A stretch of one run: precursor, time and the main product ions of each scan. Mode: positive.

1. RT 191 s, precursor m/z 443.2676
309.2107:999 327.2232:154 383.2473:120 443.2688:831

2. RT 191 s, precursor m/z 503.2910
309.2094:801 327.2226:121 383.2495:95 443.2676:999

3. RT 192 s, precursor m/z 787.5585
309.2082:294 327.2205:65 383.2463:79 401.2545:52 443.2679:999 635.4573:52 635.4850:49 653.5009:91 727.5045:50 727.5350:233 787.5558:935

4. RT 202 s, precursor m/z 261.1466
54.9878:90 98.9752:999 99.9782:184 139.9998:218 141.0057:133 158.9945:285 159.0328:135 160.0009:258 160.0328:173 183.0299:54 200.0560:56 201.0310:42 219.0524:59 220.0510:44

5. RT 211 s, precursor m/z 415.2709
88.1157:9 256.9641:100 294.9168:13 295.1907:13 303.1420:10 303.1541:16 415.2715:999

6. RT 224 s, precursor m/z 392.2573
149.0233:999 150.0267:497 167.0338:112 168.0370:65 280.1623:62

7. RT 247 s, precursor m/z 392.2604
149.0231:999 150.0267:500 167.0337:114 168.0371:62 280.1628:55

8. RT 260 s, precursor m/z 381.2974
154.9339:30 172.9414:105 190.9570:31 214.9550:36 214.9905:56 232.9690:19 232.9979:19 240.9850:49 258.9754:26 260.9589:204 278.9673:39 320.9851:40 339.9724:26 381.2994:999

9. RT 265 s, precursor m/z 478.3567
88.1127:999 266.9992:46 281.0509:106 297.0844:50 355.0699:121 371.1011:167

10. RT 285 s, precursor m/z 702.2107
207.0322:33 223.0632:149 266.9990:103 281.0511:203 297.0832:100 315.0922:34 341.0184:290 355.0705:727 371.1009:625 429.0903:406 445.1208:450 667.1755:122 702.2137:999

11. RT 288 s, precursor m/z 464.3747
74.0975:437 88.1136:79 165.0397:56 171.1377:255 223.0677:105 341.0122:87 343.0170:106 429.1053:56 431.0797:160 435.3051:56 447.1033:64 447.3510:50 447.3969:43 464.3755:999

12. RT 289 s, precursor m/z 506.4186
88.1130:999 116.1433:180 315.0081:40 407.3302:46 416.8405:70 471.2198:129 506.4146:900

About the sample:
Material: lipid standards
Run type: standard
Method: positive mode
Data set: Metabolomics Workbench ST000669 - GNPS - Characterization of Retinal Exudates in Coats Disease - lipid profile
MassIVE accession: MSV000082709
